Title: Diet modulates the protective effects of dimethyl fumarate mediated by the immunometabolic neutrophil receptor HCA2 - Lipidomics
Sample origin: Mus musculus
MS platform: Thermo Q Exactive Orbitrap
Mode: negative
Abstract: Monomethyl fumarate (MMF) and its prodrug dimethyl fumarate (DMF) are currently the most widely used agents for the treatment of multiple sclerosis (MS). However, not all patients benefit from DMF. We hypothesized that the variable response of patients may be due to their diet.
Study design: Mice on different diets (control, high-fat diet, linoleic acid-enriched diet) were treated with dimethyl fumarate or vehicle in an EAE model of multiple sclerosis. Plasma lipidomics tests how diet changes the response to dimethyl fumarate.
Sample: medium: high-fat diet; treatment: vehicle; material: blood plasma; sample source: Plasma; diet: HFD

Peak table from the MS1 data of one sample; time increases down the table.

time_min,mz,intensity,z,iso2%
10.24,1058.556,4.6e5,1,-
10.24,361.163,4.3e5,1,-
10.24,1717.183,4.3e5,1,-
10.24,1532.104,4.2e5,1,54
10.24,1042.560,4.1e5,-,-
10.24,1517.113,3.9e5,1,-
10.24,1759.159,3.3e5,-,-
10.24,1732.166,3.3e5,1,-
10.24,1784.156,3.3e5,-,-
10.24,1694.165,2.9e5,-,-
10.24,1700.188,2.3e5,1,53
10.24,702.545,2.3e5,-,-
10.24,1126.542,2.1e5,-,-
10.24,845.567,1.8e5,-,-
10.24,1762.147,1.6e5,-,-
10.24,2527.737,8.5e4,-,-
10.29,816.517,4.0e5,1,-
10.29,832.551,3.5e5,1,-
10.29,1558.113,2.9e5,-,-
10.29,2432.749,1.1e5,-,-
10.35,1646.174,5.8e5,1,-
10.35,1757.174,5.5e5,-,-
10.35,960.595,4.4e5,-,-
10.35,1662.165,4.1e5,1,-
10.35,895.581,3.5e5,-,-
10.35,1825.164,2.9e5,1,57
10.35,1730.159,2.9e5,-,-
10.35,936.550,2.0e5,-,-
10.35,2554.730,1.1e5,-,-
10.42,868.564,6.7e5,1,-
10.42,906.621,5.8e5,-,-
10.42,922.619,5.4e5,1,-
10.42,2445.740,4.6e5,1,100
10.42,1748.127,4.4e5,1,-
10.42,2515.729,4.1e5,1,-
10.42,1677.181,3.9e5,1,-
10.42,1721.155,2.7e5,-,-
10.42,2443.765,2.2e5,-,-
10.42,2511.760,2.0e5,-,-
10.42,1746.159,1.9e5,1,-
10.42,1704.141,1.6e5,-,-
10.42,2455.742,1.6e5,-,-
10.42,2525.743,1.4e5,-,-
10.48,1512.120,7.4e5,-,-
10.48,914.536,5.4e5,-,-
10.48,1588.150,4.0e5,1,-
10.48,1774.142,3.3e5,1,66
10.48,1455.865,2.8e5,-,-
10.48,2473.751,2.8e5,1,-
10.48,801.615,2.8e5,-,-
10.48,2540.736,2.8e5,1,-
10.48,2347.720,2.0e5,1,-
10.48,1842.126,2.0e5,-,-
10.48,755.579,1.8e5,-,-
10.48,1656.145,1.7e5,-,-
10.48,1572.153,1.6e5,1,-
10.48,1560.109,1.4e5,-,-
10.48,1818.122,1.2e5,-,-
10.55,892.535,4.8e5,1,-
10.55,1548.158,4.3e5,1,-
10.55,1675.116,3.1e5,-,-
10.55,1599.173,2.1e5,1,-
10.55,2434.688,2.0e5,-,-
10.55,2503.683,1.3e5,-,-
10.61,794.543,7.1e5,-,-
10.61,1584.119,5.5e5,-,-
10.61,2397.732,4.4e5,1,-
10.61,796.545,4.0e5,-,-
10.61,2466.727,3.8e5,1,-
10.61,1574.170,3.7e5,1,-
10.61,1586.127,3.4e5,-,-
10.61,1555.128,3.3e5,1,-
10.61,1604.164,2.2e5,-,-
10.66,750.541,7.7e5,1,-
10.66,2461.698,7.1e5,1,-
10.66,745.503,5.7e5,1,-
10.66,2528.680,4.6e5,-,-
10.72,2349.734,7.5e5,-,-
10.72,2418.725,5.6e5,1,-
10.72,2443.725,4.3e5,1,-
10.72,2441.718,3.6e5,-,-
10.72,1751.147,3.0e5,-,-
10.72,812.543,2.3e5,-,-
10.72,1562.134,1.6e5,-,-
10.78,2400.746,7.8e5,1,-
10.78,821.593,2.3e5,-,-
10.78,2560.734,1.8e5,-,-
10.84,808.552,6.4e5,1,-
10.84,2499.774,4.5e5,1,-
10.84,854.435,3.9e5,-,-
10.84,416.047,3.2e5,-,-
10.84,303.232,2.3e5,-,-
10.84,2460.772,2.2e5,-,-
10.84,1758.186,1.7e5,-,-
10.90,801.611,7.7e5,1,-
10.90,795.516,7.6e5,1,-
10.90,275.092,7.3e5,-,-
10.90,936.598,5.9e5,1,-
10.90,1664.417,5.9e5,-,-
10.90,1674.204,5.8e5,1,62
10.90,274.869,5.7e5,3,-
10.90,2879.553,4.3e5,2,-
10.90,896.604,4.2e5,1,-
10.90,416.298,3.4e5,-,-
10.90,847.565,3.3e5,-,-
10.90,1681.186,3.1e5,-,-
10.90,2490.767,2.8e5,-,-
10.90,1657.159,2.8e5,-,-
10.90,274.972,2.5e5,-,-
10.90,1746.185,2.1e5,1,-
10.90,275.314,1.8e5,-,-
10.96,1654.159,3.8e5,1,-
10.96,1153.587,2.8e5,-,-
11.01,2609.739,7.6e5,1,-
11.01,1559.524,2.8e5,-,-
11.01,984.552,2.3e5,-,-
11.01,726.540,2.1e5,-,-
11.01,2463.740,1.2e5,1,-
11.06,2517.756,6.4e5,1,-
11.06,438.098,3.1e5,-,-
11.10,1639.238,7.6e5,-,-
11.16,1590.171,7.5e5,1,44
11.16,1606.155,6.0e5,1,100
11.16,901.593,4.3e5,-,-
11.16,848.588,3.7e5,-,-
11.16,699.495,3.5e5,-,-
11.16,2375.750,3.0e5,1,-
11.16,1078.768,2.3e5,-,-
11.16,1561.136,1.8e5,-,-
11.20,267.092,6.9e5,-,-
11.20,266.869,5.9e5,3,-
11.20,1660.207,4.9e5,1,56
11.20,279.233,3.9e5,-,-
11.20,2416.787,3.6e5,-,-
11.20,404.298,3.2e5,-,-
11.20,404.047,3.2e5,2,-
11.20,2418.767,2.7e5,1,61
11.20,2392.746,2.7e5,1,87
11.20,266.972,2.6e5,-,-
11.20,1712.194,2.4e5,-,-
11.20,267.084,2.1e5,-,-
11.20,267.314,1.5e5,-,-
11.20,267.195,1.5e5,-,-
11.20,508.341,1.2e5,-,-
11.24,581.527,7.9e5,1,-
11.24,829.963,5.3e5,2,-
11.24,960.549,2.8e5,-,-
11.24,1129.591,2.7e5,-,-
11.24,1634.181,2.3e5,-,-
11.24,274.534,1.6e5,-,-
11.24,274.646,1.2e5,-,-
11.24,274.422,7.5e4,-,-
11.29,862.596,6.5e5,1,-
11.29,912.593,6.4e5,1,-
11.29,847.583,5.4e5,-,-
11.29,736.527,3.7e5,-,-
11.29,1699.188,2.6e5,-,-
11.29,1701.158,1.7e5,-,-
11.34,2537.732,6.7e5,1,-
11.34,838.558,5.1e5,-,-
11.34,1391.928,4.2e5,1,55
11.34,792.557,4.1e5,-,-
11.34,758.538,2.4e5,-,-
11.34,2362.718,1.4e5,-,-
11.38,2407.707,6.7e5,1,-
11.38,2605.726,2.4e5,1,-
11.38,827.564,2.4e5,-,-
11.38,1576.129,2.3e5,1,-
11.38,779.562,1.0e5,-,-
11.44,1820.145,7.9e5,1,64
11.44,902.517,6.1e5,1,-
11.44,1688.095,5.3e5,1,64
11.44,888.548,3.2e5,1,41
11.44,1776.160,3.1e5,1,59
11.44,980.585,1.8e5,-,-
11.44,1769.146,1.4e5,1,-
11.44,942.608,1.4e5,-,-
11.44,2630.735,1.3e5,-,-
11.44,1742.132,1.3e5,1,-
11.44,2673.711,1.2e5,1,-
11.44,2561.741,1.1e5,-,-
11.44,1658.156,1.1e5,-,-
11.44,2741.682,8.3e4,-,-
11.44,1480.886,7.8e4,-,-
11.48,1888.133,5.1e5,1,49
11.48,970.504,3.6e5,-,-
11.48,1956.122,2.9e5,1,59
11.48,1844.150,2.2e5,1,-
11.48,1594.144,2.1e5,-,-
11.48,1048.570,1.9e5,1,-
11.48,915.572,1.6e5,-,-
11.48,1912.141,1.3e5,-,-
11.48,872.561,1.2e5,-,-
11.48,1028.537,1.0e5,-,-
11.48,1726.143,8.5e4,1,-
11.48,1010.596,8.0e4,-,-
11.55,892.608,6.6e5,1,-
11.55,1170.531,5.2e5,1,-
11.55,876.538,4.5e5,-,-
11.55,990.570,4.2e5,1,-
